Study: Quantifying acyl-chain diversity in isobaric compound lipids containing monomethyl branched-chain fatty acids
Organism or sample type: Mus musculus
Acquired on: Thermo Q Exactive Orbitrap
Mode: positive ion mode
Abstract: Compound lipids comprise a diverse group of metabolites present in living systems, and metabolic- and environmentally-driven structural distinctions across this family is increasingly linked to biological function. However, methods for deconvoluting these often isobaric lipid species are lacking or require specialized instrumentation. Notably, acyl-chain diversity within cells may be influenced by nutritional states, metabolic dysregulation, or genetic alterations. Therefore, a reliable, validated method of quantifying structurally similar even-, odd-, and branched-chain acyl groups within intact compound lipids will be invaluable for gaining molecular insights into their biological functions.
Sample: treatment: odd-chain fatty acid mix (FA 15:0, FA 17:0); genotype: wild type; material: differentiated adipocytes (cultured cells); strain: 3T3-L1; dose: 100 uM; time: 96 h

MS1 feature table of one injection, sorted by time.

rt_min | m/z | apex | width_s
13.33 | 850.784 | 6.3e5 | 1
13.33 | 836.769 | 3.8e5 | 1
13.33 | 846.753 | 3.7e5 | 1
13.38 | 848.769 | 4.9e5 | 1
13.38 | 822.753 | 4.2e5 | 1
13.38 | 820.738 | 4.1e5 | 1
13.39 | 850.784 | 4.2e5 | 1
13.46 | 822.753 | 3.5e5 | 3
13.52 | 822.753 | 4.8e5 | 2
13.52 | 820.738 | 4.2e5 | 2
13.53 | 431.384 | 6.4e5 | 21
13.53 | 848.769 | 4.6e5 | 2
13.53 | 850.784 | 4.5e5 | 2
13.62 | 408.310 | 4.2e5 | 67
13.65 | 848.769 | 4.0e5 | 1
13.65 | 850.784 | 3.9e5 | 1
13.65 | 822.753 | 3.8e5 | 1
13.74 | 406.252 | 1.7e6 | 276
13.74 | 820.738 | 1.6e6 | 1
13.74 | 848.769 | 1.6e6 | 1
13.74 | 822.753 | 1.6e6 | 1
13.74 | 850.784 | 1.3e6 | 1
13.74 | 836.769 | 7.7e5 | 1
13.74 | 846.754 | 7.4e5 | 1
13.74 | 876.800 | 6.9e5 | 1
13.74 | 818.723 | 6.7e5 | 1
13.74 | 363.252 | 6.1e5 | 97
13.74 | 834.754 | 5.9e5 | 1
13.74 | 539.348 | 5.7e5 | 13
13.74 | 864.800 | 5.3e5 | 1
13.74 | 410.471 | 5.1e5 | 1
13.74 | 862.785 | 5.0e5 | 1
13.74 | 794.722 | 4.9e5 | 1
13.74 | 732.552 | 4.6e5 | 1
13.74 | 878.814 | 4.5e5 | 1
13.74 | 874.785 | 4.2e5 | 1
13.74 | 808.738 | 4.1e5 | 2
13.74 | 792.707 | 4.0e5 | 2
13.74 | 825.693 | 4.0e5 | 1
13.74 | 760.583 | 3.8e5 | 2
13.74 | 827.708 | 3.7e5 | 1
13.76 | 565.364 | 5.5e5 | 16
13.80 | 820.738 | 7.3e5 | 1
13.80 | 822.753 | 7.2e5 | 1
13.80 | 848.769 | 7.2e5 | 1
13.80 | 850.784 | 5.9e5 | 1
13.80 | 836.769 | 3.6e5 | 1
13.80 | 846.754 | 3.4e5 | 1
13.81 | 236.083 | 5.9e5 | 22
13.85 | 822.753 | 5.5e5 | 2
13.86 | 848.769 | 5.3e5 | 2
13.86 | 850.784 | 4.6e5 | 2
13.86 | 820.738 | 4.4e5 | 2
13.95 | 820.738 | 5.5e5 | 2
13.95 | 822.753 | 5.4e5 | 2
13.95 | 848.769 | 5.4e5 | 2
13.95 | 850.784 | 4.6e5 | 3
14.01 | 438.502 | 6.0e5 | 27
14.06 | 850.784 | 4.4e5 | 3
14.06 | 822.753 | 4.2e5 | 2
14.06 | 848.769 | 4.2e5 | 2
14.06 | 820.738 | 3.7e5 | 2
14.10 | 678.470 | 5.4e5 | 27
14.12 | 820.738 | 5.9e5 | 1
14.12 | 848.769 | 5.8e5 | 1
14.12 | 822.753 | 5.7e5 | 1
14.12 | 850.784 | 4.8e5 | 1
14.16 | 822.753 | 6.4e5 | 1
14.16 | 848.769 | 5.7e5 | 1
14.16 | 820.738 | 5.6e5 | 1
14.16 | 850.784 | 5.5e5 | 1
14.27 | 820.737 | 1.2e6 | 2
14.27 | 822.752 | 1.2e6 | 2
14.27 | 848.769 | 1.1e6 | 2
14.27 | 410.471 | 6.7e5 | 1
14.27 | 836.768 | 5.5e5 | 2
14.27 | 834.753 | 4.5e5 | 3
14.27 | 792.706 | 3.6e5 | 2
14.29 | 818.722 | 4.3e5 | 2
14.29 | 794.722 | 3.7e5 | 2
14.29 | 850.784 | 9.2e5 | 2
14.29 | 849.772 | 6.0e5 | 2
14.29 | 823.757 | 5.2e5 | 2
14.29 | 876.799 | 5.0e5 | 2
14.29 | 846.753 | 5.0e5 | 2
14.29 | 824.766 | 4.6e5 | 2
14.29 | 864.799 | 3.5e5 | 2
14.33 | 822.752 | 2.0e6 | 1
14.33 | 820.737 | 1.8e6 | 1
14.33 | 848.768 | 1.7e6 | 1
14.33 | 850.783 | 1.5e6 | 1
14.33 | 836.768 | 9.1e5 | 3
14.33 | 846.753 | 8.4e5 | 3
14.33 | 876.799 | 8.3e5 | 1
14.33 | 834.753 | 7.3e5 | 1
14.33 | 818.722 | 6.1e5 | 2
14.33 | 862.784 | 5.9e5 | 1
14.33 | 864.799 | 5.7e5 | 1
14.33 | 794.721 | 5.7e5 | 2
14.33 | 874.784 | 5.3e5 | 1
14.33 | 878.814 | 5.0e5 | 2
14.33 | 808.737 | 4.7e5 | 1
14.33 | 792.706 | 4.3e5 | 2
14.35 | 822.753 | 1.1e6 | 1
14.35 | 848.769 | 1.1e6 | 1
14.35 | 820.737 | 1.1e6 | 1
14.35 | 850.783 | 9.6e5 | 1
14.35 | 876.799 | 4.9e5 | 1
14.35 | 834.753 | 4.0e5 | 1
14.35 | 818.722 | 4.0e5 | 1
14.35 | 862.784 | 3.5e5 | 2
14.38 | 822.752 | 6.9e5 | 1
14.38 | 848.768 | 6.4e5 | 1
14.38 | 820.737 | 6.3e5 | 1
14.38 | 850.784 | 6.1e5 | 1
14.38 | 824.766 | 3.8e5 | 1
14.38 | 876.799 | 3.5e5 | 1
14.41 | 822.753 | 5.0e5 | 1
14.44 | 822.753 | 1.4e6 | 2
14.44 | 820.737 | 1.3e6 | 2
14.44 | 848.768 | 1.2e6 | 2
14.44 | 850.784 | 1.1e6 | 2
14.44 | 836.768 | 6.9e5 | 2
14.44 | 846.753 | 6.3e5 | 2
14.44 | 818.722 | 5.4e5 | 2
14.44 | 834.753 | 5.3e5 | 4
14.44 | 876.800 | 5.3e5 | 2
14.44 | 864.799 | 4.2e5 | 2
14.44 | 794.722 | 4.2e5 | 3
14.44 | 862.784 | 4.0e5 | 2
14.44 | 874.784 | 3.7e5 | 2
14.44 | 878.814 | 3.5e5 | 3
14.44 | 808.737 | 3.4e5 | 1
14.49 | 822.752 | 4.4e5 | 1
14.49 | 848.768 | 4.0e5 | 1
14.49 | 820.737 | 3.7e5 | 1
14.49 | 850.783 | 3.4e5 | 1
14.55 | 261.148 | 3.4e5 | 24
14.57 | 393.289 | 1.8e6 | 23
14.58 | 820.737 | 1.2e6 | 2
14.58 | 822.752 | 1.1e6 | 2
14.58 | 848.768 | 1.0e6 | 2
14.58 | 850.783 | 8.5e5 | 3
14.58 | 846.753 | 5.5e5 | 2
14.58 | 836.768 | 5.1e5 | 2
14.58 | 876.799 | 4.5e5 | 3
14.58 | 834.753 | 4.4e5 | 2
14.58 | 818.722 | 3.8e5 | 2
14.58 | 864.799 | 3.6e5 | 3
14.65 | 822.752 | 9.0e5 | 1
14.65 | 848.768 | 9.0e5 | 1
14.65 | 820.737 | 8.2e5 | 1
14.65 | 850.783 | 7.2e5 | 1
14.65 | 836.767 | 4.1e5 | 1
14.65 | 876.799 | 3.9e5 | 1
14.70 | 820.737 | 1.1e6 | 1
14.70 | 850.784 | 8.6e5 | 2
14.70 | 823.756 | 6.5e5 | 1
14.70 | 849.772 | 5.6e5 | 1
14.70 | 846.753 | 4.8e5 | 2
14.70 | 836.768 | 4.5e5 | 2
14.70 | 818.722 | 4.0e5 | 2
14.73 | 822.753 | 7.3e5 | 2
14.75 | 822.752 | 3.5e6 | 2
14.75 | 820.737 | 3.1e6 | 1
14.75 | 848.768 | 3.0e6 | 1
14.75 | 850.783 | 2.4e6 | 1
14.75 | 836.768 | 1.6e6 | 2
14.75 | 846.752 | 1.4e6 | 2
14.75 | 818.721 | 1.3e6 | 1
14.75 | 834.753 | 1.2e6 | 2
14.75 | 876.799 | 1.1e6 | 1
14.75 | 794.721 | 1.0e6 | 2
14.75 | 862.784 | 9.2e5 | 2
14.75 | 808.737 | 8.5e5 | 2
14.75 | 864.799 | 8.4e5 | 2
14.75 | 874.784 | 7.8e5 | 2
14.75 | 792.706 | 7.6e5 | 2
14.75 | 878.814 | 7.1e5 | 2
14.75 | 806.721 | 5.6e5 | 2
14.75 | 796.736 | 5.3e5 | 2
14.75 | 810.751 | 4.3e5 | 2
14.75 | 890.815 | 3.6e5 | 2
14.81 | 822.753 | 5.9e5 | 1
14.81 | 820.737 | 5.6e5 | 1
14.82 | 848.769 | 5.2e5 | 1
14.90 | 259.190 | 4.3e5 | 15
14.90 | 371.315 | 2.6e6 | 14
14.90 | 417.376 | 5.3e5 | 14
14.91 | 822.753 | 7.9e5 | 2
14.91 | 848.769 | 7.3e5 | 2
14.91 | 820.737 | 7.2e5 | 2
14.91 | 851.788 | 3.8e5 | 2
14.91 | 836.768 | 3.7e5 | 2
14.91 | 876.800 | 3.5e5 | 2
14.91 | 824.767 | 3.4e5 | 2
14.93 | 416.372 | 2.0e6 | 14
14.94 | 393.296 | 9.5e5 | 12
14.94 | 822.753 | 7.8e5 | 2
14.94 | 820.738 | 7.0e5 | 2
